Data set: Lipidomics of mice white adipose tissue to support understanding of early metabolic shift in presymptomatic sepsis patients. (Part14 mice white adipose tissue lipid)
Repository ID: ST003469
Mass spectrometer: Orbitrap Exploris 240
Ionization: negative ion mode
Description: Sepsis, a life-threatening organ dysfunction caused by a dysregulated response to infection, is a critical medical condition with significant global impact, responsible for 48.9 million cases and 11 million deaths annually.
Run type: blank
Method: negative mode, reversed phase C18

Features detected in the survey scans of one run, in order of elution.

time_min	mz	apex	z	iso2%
20.81	387.875	2.5e4	-	-
20.81	288.936	2.2e4	-	-
20.82	383.189	3.7e4	-	-
20.82	660.840	3.5e4	-	-
20.82	489.214	3.4e4	-	-
20.82	293.885	3.1e4	-	-
20.82	724.800	2.5e4	-	-
20.82	746.792	2.5e4	-	-
20.82	370.887	2.3e4	-	-
20.83	581.526	2.7e4	-	-
20.84	840.789	4.8e4	-	-
20.84	461.881	4.0e4	-	-
20.84	876.821	3.9e4	-	-
20.84	436.895	2.7e4	-	-
20.86	254.101	2.6e4	-	-
20.86	353.200	2.5e4	-	-
20.86	478.944	2.3e4	-	-
20.86	452.003	2.3e4	-	-
20.87	206.942	4.5e4	-	-
20.87	517.842	2.8e4	-	-
20.87	394.175	2.5e4	-	-
20.87	341.913	2.4e4	-	-
20.88	652.803	4.4e4	-	-
20.88	592.854	4.0e4	-	-
20.88	773.811	3.8e4	-	-
20.88	699.810	3.7e4	-	-
20.88	526.218	3.6e4	-	-
20.88	232.932	3.5e4	-	-
20.88	583.119	3.0e4	-	-
20.88	252.917	2.2e4	-	-
20.89	431.856	3.1e4	-	-
20.89	369.127	2.8e4	-	-
20.90	735.843	3.0e4	-	-
20.90	239.067	2.7e4	-	-
20.90	447.918	2.5e4	-	-
20.90	449.855	2.4e4	-	-
20.90	606.195	2.3e4	-	-
20.91	390.880	3.0e4	-	-
20.91	359.875	2.4e4	-	-
20.92	307.898	3.6e4	-	-
20.92	341.109	3.1e4	-	-
20.92	762.773	3.0e4	-	-
20.92	282.941	3.0e4	-	-
20.93	315.041	5.2e4	-	-
20.93	796.813	4.2e4	-	-
20.93	788.777	3.8e4	-	-
20.93	381.958	3.0e4	-	-
20.95	793.803	2.8e4	-	-
20.96	638.825	4.8e4	-	-
20.96	434.862	4.7e4	-	-
20.96	856.766	4.0e4	-	-
20.97	707.844	4.9e4	-	-
20.97	444.939	4.6e4	-	-
20.97	478.390	3.4e4	-	-
20.97	417.899	3.1e4	-	-
20.99	252.927	4.1e4	-	-
21.00	917.803	5.5e4	-	-
21.00	626.860	5.2e4	-	-
21.00	557.834	5.1e4	-	-
21.00	369.905	5.0e4	-	-
21.00	216.937	4.8e4	-	-
21.00	620.810	4.7e4	-	-
21.00	867.805	4.7e4	-	-
21.00	437.892	4.0e4	-	-
21.01	769.797	5.5e4	-	-
21.01	694.846	5.4e4	-	-
21.01	485.885	5.3e4	-	-
21.01	868.794	4.9e4	-	-
21.01	951.764	4.7e4	-	-
21.01	775.830	4.6e4	-	-
21.02	830.821	5.1e4	-	-
21.02	455.862	4.9e4	-	-
21.02	800.804	4.8e4	-	-
21.02	664.829	3.8e4	-	-
21.03	264.935	5.6e4	-	-
21.03	247.983	5.5e4	-	-
21.03	958.786	5.1e4	-	-
21.03	680.883	5.1e4	-	-
21.03	523.850	5.1e4	-	-
21.03	778.811	4.3e4	-	-
21.03	713.841	3.6e4	-	-
21.04	742.852	5.3e4	-	-
21.04	746.800	4.8e4	-	-
21.05	203.060	4.0e4	-	-
21.06	766.848	4.7e4	-	-
21.07	990.741	5.2e4	-	-
21.07	325.906	4.3e4	-	-
21.07	434.893	3.8e4	-	-
21.07	698.859	3.5e4	-	-
21.08	504.865	5.5e4	-	-
21.08	569.846	5.3e4	-	-
21.08	770.800	5.1e4	-	-
21.08	750.804	5.0e4	-	-
21.08	808.771	4.2e4	-	-
21.08	672.798	3.2e4	-	-
21.08	844.740	2.3e4	-	-
21.10	631.819	5.4e4	-	-
21.10	786.779	5.2e4	-	-
21.10	838.788	4.3e4	-	-
21.10	604.810	3.9e4	-	-
21.10	397.889	3.7e4	-	-
21.10	614.828	3.7e4	-	-
21.10	926.759	2.8e4	-	-
21.11	326.904	4.7e4	-	-
21.11	563.833	4.0e4	-	-
21.11	328.904	3.8e4	-	-
21.11	1006.714	3.1e4	-	-
21.11	785.781	2.9e4	-	-
21.11	377.857	2.8e4	-	-
21.11	203.941	2.6e4	-	-
21.12	501.859	5.6e4	-	-
21.12	796.800	4.8e4	-	-
21.12	531.756	4.2e4	-	-
21.12	565.853	3.0e4	-	-
21.12	552.821	2.3e4	-	-
21.13	854.769	5.6e4	-	-
21.13	436.879	4.2e4	-	-
21.13	938.732	3.2e4	-	-
21.13	870.745	2.6e4	-	-
21.14	643.789	4.3e4	-	-
21.14	566.839	4.2e4	-	-
21.14	764.784	3.1e4	-	-
21.15	235.827	5.2e4	-	-
21.15	262.956	5.0e4	-	-
21.15	201.941	4.8e4	-	-
21.15	227.796	4.2e4	-	-
21.15	223.901	4.1e4	-	-
21.15	634.762	4.0e4	-	-
21.15	232.932	3.8e4	-	-
21.15	222.878	3.5e4	-	-
21.15	653.808	2.3e4	-	-
21.16	662.825	3.3e4	-	-
21.16	864.730	2.8e4	-	-
21.17	718.792	5.4e4	-	-
21.17	650.807	5.3e4	-	-
21.17	916.738	3.8e4	-	-
21.17	832.770	3.4e4	-	-
21.17	972.755	3.4e4	-	-
21.17	425.913	3.1e4	-	-
21.17	858.770	3.0e4	-	-
21.17	200.940	2.4e4	-	-
21.17	640.778	2.3e4	-	-
21.19	848.751	4.1e4	-	-
21.19	232.922	3.2e4	-	-
21.19	300.902	3.1e4	-	-
21.19	691.845	2.2e4	-	-
21.19	220.878	2.2e4	-	-
21.20	273.960	5.1e4	-	-
21.20	473.851	5.1e4	-	-
21.20	427.858	4.1e4	-	-
21.20	686.773	3.9e4	-	-
21.20	693.790	3.6e4	-	-
21.20	677.813	2.9e4	-	-
21.20	666.780	2.9e4	-	-
21.20	395.908	2.5e4	-	-
21.21	582.819	5.6e4	-	-
21.21	780.764	4.3e4	-	-
21.21	498.850	3.8e4	-	-
21.21	790.782	3.7e4	-	-
21.21	1024.698	3.2e4	-	-
21.21	512.868	2.4e4	-	-
21.22	722.795	4.8e4	-	-
21.22	696.797	4.4e4	-	-
21.22	530.806	3.6e4	-	-
21.22	699.805	3.3e4	-	-
21.22	289.948	2.8e4	-	-
21.22	728.752	2.6e4	-	-
21.22	526.848	2.4e4	-	-
21.23	203.060	3.9e4	-	-
21.23	254.924	3.1e4	-	-
21.23	509.879	3.0e4	-	-
21.23	744.788	2.5e4	-	-
21.24	625.803	4.5e4	-	-
21.24	599.828	3.0e4	-	-
21.24	575.803	2.6e4	-	-
21.24	525.865	2.3e4	-	-
21.24	801.751	2.2e4	-	-
21.25	541.839	4.1e4	-	-
21.25	820.801	3.9e4	-	-
21.25	842.733	3.5e4	-	-
21.25	705.759	3.0e4	-	-
21.25	457.878	2.4e4	-	-
21.25	748.742	2.4e4	-	-
21.25	390.832	2.3e4	-	-
21.27	232.915	3.4e4	-	-
21.27	852.753	2.7e4	-	-
21.28	752.814	4.7e4	-	-
21.28	671.797	3.8e4	-	-
21.28	770.736	2.6e4	-	-
21.28	734.766	2.5e4	-	-
21.29	836.778	4.9e4	-	-
21.29	656.808	2.7e4	-	-
21.29	247.840	2.7e4	-	-
21.29	832.710	2.7e4	-	-
21.30	238.875	4.2e4	-	-
21.30	244.895	3.5e4	-	-
21.30	429.877	3.5e4	-	-
21.30	888.727	2.5e4	-	-
21.30	405.864	2.4e4	-	-
21.30	507.815	2.3e4	-	-
21.30	680.756	2.2e4	-	-
21.31	318.937	4.6e4	-	-
21.31	588.819	3.6e4	-	-
21.31	858.708	3.2e4	-	-
21.31	458.861	2.9e4	-	-
21.31	544.840	2.3e4	-	-
21.32	344.864	2.3e4	-	-
21.33	571.851	3.6e4	-	-
21.33	531.840	2.9e4	-	-
21.33	389.891	2.3e4	-	-
21.35	784.766	3.8e4	-	-
21.35	487.883	3.1e4	-	-
21.35	506.852	2.6e4	-	-
21.36	628.809	5.1e4	-	-
21.36	560.822	4.9e4	-	-
21.36	692.776	3.4e4	-	-
21.36	402.916	3.4e4	-	-
21.36	267.848	3.2e4	-	-
21.36	555.871	2.5e4	-	-
21.36	796.737	2.4e4	-	-
21.37	972.690	3.2e4	-	-
21.37	910.720	3.1e4	-	-
21.37	512.166	2.9e4	-	-
21.37	920.682	2.3e4	-	-
21.38	762.774	5.2e4	-	-
21.38	235.827	3.5e4	-	-
21.38	817.731	3.1e4	-	-
21.39	755.760	3.6e4	-	-
21.40	810.714	2.5e4	-	-
21.40	297.908	2.5e4	-	-
21.41	419.896	2.8e4	-	-
21.41	216.780	2.7e4	-	-
21.42	836.718	4.1e4	-	-
21.42	617.840	2.9e4	-	-
21.42	691.772	2.7e4	-	-
21.42	280.825	2.3e4	-	-
21.44	633.821	3.3e4	-	-
21.44	280.905	2.6e4	-	-
21.44	752.749	2.6e4	-	-
21.45	758.767	3.4e4	-	-
21.45	342.824	3.0e4	-	-
21.46	503.862	3.9e4	-	-
21.46	207.919	3.5e4	-	-
21.46	212.929	2.3e4	-	-
21.47	746.797	3.3e4	-	-
21.47	858.710	2.5e4	-	-
21.47	359.871	2.2e4	-	-
21.47	278.828	2.2e4	-	-
21.48	650.747	2.3e4	-	-
21.48	373.904	2.3e4	-	-
21.49	506.852	2.8e4	-	-
21.50	660.764	3.3e4	-	-
21.50	700.743	2.6e4	-	-
21.50	644.729	2.3e4	-	-
21.53	367.845	2.5e4	-	-
21.53	697.733	2.2e4	-	-
21.54	904.705	3.4e4	-	-
21.54	846.734	2.5e4	-	-
21.55	768.730	4.0e4	-	-
21.55	696.733	2.5e4	-	-
21.55	656.807	2.5e4	-	-
21.55	892.731	2.3e4	-	-
21.56	605.809	2.3e4	-	-
21.57	519.850	2.6e4	-	-
21.58	752.751	2.7e4	-	-
21.58	748.745	2.2e4	-	-
21.60	206.985	2.5e4	-	-
21.61	554.806	2.8e4	-	-
21.61	333.895	2.6e4	-	-
21.61	504.857	2.5e4	-	-
21.62	389.891	2.9e4	-	-
21.62	332.876	2.8e4	-	-
21.62	770.731	2.2e4	-	-
21.63	790.722	2.7e4	-	-
21.64	590.835	3.1e4	-	-
21.64	535.822	2.7e4	-	-
21.64	344.864	2.4e4	-	-
21.64	254.856	2.3e4	-	-
21.66	712.715	3.4e4	-	-
21.66	207.918	2.4e4	-	-
21.66	384.875	2.4e4	-	-
21.69	522.847	3.1e4	-	-
21.69	966.675	2.4e4	-	-
21.70	650.747	2.5e4	-	-
21.70	492.109	2.2e4	-	-
21.71	202.940	2.8e4	-	-
21.71	275.824	2.4e4	-	-
21.71	312.856	2.4e4	-	-
21.71	347.832	2.3e4	-	-
21.72	515.851	2.9e4	-	-
21.72	696.733	2.8e4	-	-
21.72	227.796	2.7e4	-	-
21.73	281.854	3.1e4	-	-
21.73	612.768	2.8e4	-	-
21.73	280.940	2.7e4	-	-
21.74	582.802	2.4e4	-	-
21.76	342.887	2.3e4	-	-
21.77	764.722	2.9e4	-	-
21.78	250.145	2.7e4	-	-
21.81	625.804	2.4e4	-	-
21.84	247.983	5.1e4	-	-
21.84	242.887	4.5e4	-	-
21.84	429.877	3.7e4	-	-
21.84	235.827	2.7e4	-	-
21.84	240.953	2.3e4	-	-
21.84	342.007	2.3e4	-	-
21.85	334.786	2.5e4	-	-
21.85	628.808	2.4e4	-	-
21.86	203.060	2.5e4	-	-
21.93	700.743	2.3e4	-	-
21.94	336.931	2.8e4	-	-
